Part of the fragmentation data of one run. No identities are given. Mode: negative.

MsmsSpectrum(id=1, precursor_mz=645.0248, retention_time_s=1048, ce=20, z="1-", data=[
    (112.988, 91),
    (155.066, 87),
    (254.984, 73),
    (323.013, 88),
    (419.022, 74),
    (437.026, 100),
    (465.035, 88),
    (561.009, 78),
    (580.967, 73),
    (625.011, 73)
])

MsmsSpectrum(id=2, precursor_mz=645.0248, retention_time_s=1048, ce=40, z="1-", data=[
    (112.087, 44),
    (221.041, 57),
    (256.996, 47),
    (362.995, 56),
    (376.986, 100),
    (409.988, 69),
    (420.994, 48),
    (438.996, 56),
    (458.999, 65),
    (645.030, 53)
])

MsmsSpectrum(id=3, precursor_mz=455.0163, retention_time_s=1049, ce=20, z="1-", data=[
    (262.021, 61),
    (290.981, 78),
    (305.008, 65),
    (306.982, 70),
    (310.987, 85),
    (318.976, 79),
    (351.001, 77),
    (356.742, 100),
    (390.977, 87),
    (437.359, 79)
])

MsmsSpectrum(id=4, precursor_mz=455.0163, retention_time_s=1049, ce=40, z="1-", data=[
    (116.994, 37),
    (120.023, 39),
    (143.068, 31),
    (166.992, 40),
    (207.027, 40),
    (244.996, 40),
    (268.983, 53),
    (278.986, 36),
    (280.987, 62),
    (290.987, 100)
])

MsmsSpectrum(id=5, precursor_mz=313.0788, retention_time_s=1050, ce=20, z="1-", data=[
    (114.842, 7),
    (227.051, 28),
    (233.010, 35),
    (244.985, 9),
    (252.995, 100),
    (253.027, 6),
    (255.194, 45),
    (272.997, 28),
    (284.288, 8),
    (290.340, 23)
])

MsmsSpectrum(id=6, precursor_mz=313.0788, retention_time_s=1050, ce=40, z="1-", data=[
    (118.902, 11),
    (134.987, 100),
    (146.154, 11),
    (161.051, 12),
    (170.185, 9),
    (180.908, 15),
    (191.159, 16),
    (219.937, 9),
    (242.180, 26),
    (245.894, 12)
])

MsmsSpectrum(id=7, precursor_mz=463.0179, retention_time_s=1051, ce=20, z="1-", data=[
    (116.996, 100),
    (255.005, 48),
    (272.994, 42),
    (277.009, 93),
    (279.006, 80),
    (298.995, 65),
    (359.961, 65),
    (381.346, 46),
    (382.990, 65),
    (383.009, 51)
])

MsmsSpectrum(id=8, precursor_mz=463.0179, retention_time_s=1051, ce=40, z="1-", data=[
    (113.004, 69),
    (116.995, 32),
    (132.989, 26),
    (178.993, 49),
    (196.981, 28),
    (197.023, 32),
    (200.993, 35),
    (238.992, 100),
    (255.023, 31),
    (295.058, 39)
])

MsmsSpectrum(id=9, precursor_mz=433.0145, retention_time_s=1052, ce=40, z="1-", data=[
    (188.993, 71),
    (202.994, 47),
    (216.988, 77),
    (226.006, 42),
    (240.987, 77),
    (245.005, 77),
    (250.998, 51),
    (266.991, 100),
    (292.983, 49),
    (393.959, 70)
])

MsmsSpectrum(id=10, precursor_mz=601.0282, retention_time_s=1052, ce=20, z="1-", data=[
    (118.990, 69),
    (139.027, 74),
    (233.021, 89),
    (336.986, 92),
    (369.008, 66),
    (396.983, 100),
    (414.992, 73),
    (416.990, 72),
    (437.025, 70),
    (555.284, 81)
])

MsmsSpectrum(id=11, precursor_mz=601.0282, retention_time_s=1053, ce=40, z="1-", data=[
    (164.994, 63),
    (207.006, 54),
    (242.980, 55),
    (244.982, 44),
    (261.027, 46),
    (298.988, 40),
    (327.989, 68),
    (359.967, 49),
    (376.985, 100),
    (470.394, 43)
])

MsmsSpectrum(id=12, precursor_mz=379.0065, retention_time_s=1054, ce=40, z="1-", data=[
    (140.994, 61),
    (144.988, 73),
    (190.988, 27),
    (234.992, 100),
    (240.017, 37),
    (250.226, 19),
    (253.031, 54),
    (266.986, 36),
    (272.001, 30),
    (346.356, 44)
])

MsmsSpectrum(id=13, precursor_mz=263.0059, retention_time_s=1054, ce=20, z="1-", data=[
    (132.973, 6),
    (147.042, 6),
    (172.899, 8),
    (175.013, 37),
    (195.097, 9),
    (202.989, 99),
    (223.001, 100),
    (223.254, 15),
    (242.987, 89),
    (244.240, 7)
])

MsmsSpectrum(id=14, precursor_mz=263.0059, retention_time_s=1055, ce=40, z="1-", data=[
    (117.085, 5),
    (118.001, 100),
    (128.989, 33),
    (132.069, 6),
    (152.031, 80),
    (169.881, 5),
    (190.880, 10),
    (190.995, 5),
    (201.935, 15),
    (226.890, 13)
])

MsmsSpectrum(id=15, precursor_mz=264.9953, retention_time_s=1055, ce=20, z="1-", data=[
    (108.990, 34),
    (161.136, 14),
    (174.985, 10),
    (184.995, 52),
    (205.019, 73),
    (216.276, 7),
    (216.992, 16),
    (235.102, 13),
    (237.016, 52),
    (260.267, 100)
])

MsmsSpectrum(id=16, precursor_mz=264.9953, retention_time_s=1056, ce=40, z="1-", data=[
    (113.013, 53),
    (114.904, 8),
    (118.137, 18),
    (123.998, 100),
    (124.032, 10),
    (165.215, 14),
    (169.958, 9),
    (178.173, 9),
    (193.149, 10),
    (230.143, 10)
])

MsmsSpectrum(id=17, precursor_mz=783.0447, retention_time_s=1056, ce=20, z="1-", data=[
    (112.985, 100),
    (173.037, 66),
    (284.002, 76),
    (327.005, 69),
    (336.044, 66),
    (396.361, 85),
    (475.984, 59),
    (524.963, 62),
    (539.002, 67),
    (722.607, 100)
])

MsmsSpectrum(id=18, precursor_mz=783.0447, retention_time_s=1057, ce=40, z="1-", data=[
    (129.055, 98),
    (177.019, 89),
    (204.995, 100),
    (279.026, 87),
    (310.992, 64),
    (347.011, 69),
    (409.067, 74),
    (468.973, 85),
    (535.034, 79),
    (660.043, 81)
])

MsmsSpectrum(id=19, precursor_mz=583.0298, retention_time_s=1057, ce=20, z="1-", data=[
    (219.070, 32),
    (279.002, 35),
    (349.120, 34),
    (349.984, 34),
    (367.286, 42),
    (369.013, 100),
    (398.999, 45),
    (413.005, 35),
    (480.973, 31),
    (564.505, 31)
])

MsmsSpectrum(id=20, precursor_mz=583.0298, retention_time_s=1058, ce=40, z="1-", data=[
    (121.063, 93),
    (128.996, 99),
    (206.171, 65),
    (254.984, 72),
    (259.118, 67),
    (328.995, 84),
    (338.992, 100),
    (350.981, 74),
    (358.997, 63),
    (379.005, 95)
])

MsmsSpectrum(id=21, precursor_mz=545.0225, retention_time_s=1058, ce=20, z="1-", data=[
    (227.158, 57),
    (296.997, 68),
    (312.989, 58),
    (319.983, 64),
    (328.985, 100),
    (357.013, 72),
    (420.995, 61),
    (480.960, 69),
    (505.060, 61),
    (517.107, 73)
])

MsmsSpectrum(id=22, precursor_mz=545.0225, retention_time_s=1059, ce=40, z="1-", data=[
    (193.005, 47),
    (206.988, 92),
    (230.005, 41),
    (276.985, 100),
    (277.003, 75),
    (290.999, 54),
    (314.985, 98),
    (319.983, 47),
    (345.155, 60),
    (345.821, 48)
])

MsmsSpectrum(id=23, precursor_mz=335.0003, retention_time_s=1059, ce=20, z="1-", data=[
    (104.972, 67),
    (130.988, 44),
    (144.989, 44),
    (186.995, 58),
    (202.988, 31),
    (228.991, 91),
    (245.994, 58),
    (250.990, 100),
    (263.058, 88),
    (314.980, 36)
])

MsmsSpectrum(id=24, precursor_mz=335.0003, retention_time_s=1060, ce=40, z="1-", data=[
    (107.130, 16),
    (108.987, 100),
    (143.143, 8),
    (143.855, 25),
    (170.045, 10),
    (178.991, 12),
    (185.983, 26),
    (211.017, 41),
    (262.167, 10),
    (322.299, 8)
])

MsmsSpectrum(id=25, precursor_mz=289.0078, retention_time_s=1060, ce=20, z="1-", data=[
    (109.049, 11),
    (118.902, 10),
    (144.946, 9),
    (170.930, 9),
    (185.979, 11),
    (217.859, 9),
    (218.985, 100),
    (220.987, 89),
    (240.980, 12),
    (245.785, 35)
])

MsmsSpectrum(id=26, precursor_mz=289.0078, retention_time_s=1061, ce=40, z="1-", data=[
    (114.999, 49),
    (127.145, 10),
    (127.871, 8),
    (150.157, 10),
    (152.995, 25),
    (162.864, 22),
    (180.987, 74),
    (181.932, 73),
    (239.158, 100),
    (240.225, 10)
])

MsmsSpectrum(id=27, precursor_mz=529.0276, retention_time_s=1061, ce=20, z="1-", data=[
    (157.009, 85),
    (210.976, 73),
    (267.236, 57),
    (276.991, 100),
    (324.994, 56),
    (353.002, 79),
    (366.039, 73),
    (376.984, 66),
    (425.004, 65),
    (443.031, 64)
])

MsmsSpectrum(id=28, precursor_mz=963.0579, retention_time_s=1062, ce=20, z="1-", data=[
    (112.984, 83),
    (175.060, 59),
    (257.209, 68),
    (369.156, 73),
    (623.037, 57),
    (634.962, 54),
    (679.002, 100),
    (691.026, 54),
    (903.094, 68),
    (963.063, 65)
])

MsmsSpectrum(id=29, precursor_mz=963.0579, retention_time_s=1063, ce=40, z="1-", data=[
    (118.991, 93),
    (165.014, 90),
    (256.205, 100),
    (351.951, 96),
    (392.986, 93),
    (393.011, 96),
    (467.036, 89),
    (559.046, 84),
    (719.007, 82),
    (754.764, 81)
])

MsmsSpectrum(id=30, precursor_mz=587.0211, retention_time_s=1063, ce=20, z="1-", data=[
    (217.942, 50),
    (226.017, 60),
    (263.012, 58),
    (298.989, 51),
    (320.998, 48),
    (402.982, 100),
    (421.003, 49),
    (422.976, 80),
    (442.997, 57),
    (539.108, 52)
])

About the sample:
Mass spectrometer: Agilent 6560 Ion Mobility
Method: negative mode, DDA, reversed phase lipidomics
Run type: pooled QC
Sample: chromatography: Reversed phase; Thermo Hypersil GOLD aQ (100 x 2.1mm,1.9um); material: Kidney
Title: Hypertonic stress promotes intracellular lipid accumulation via glutamine anaplerosis
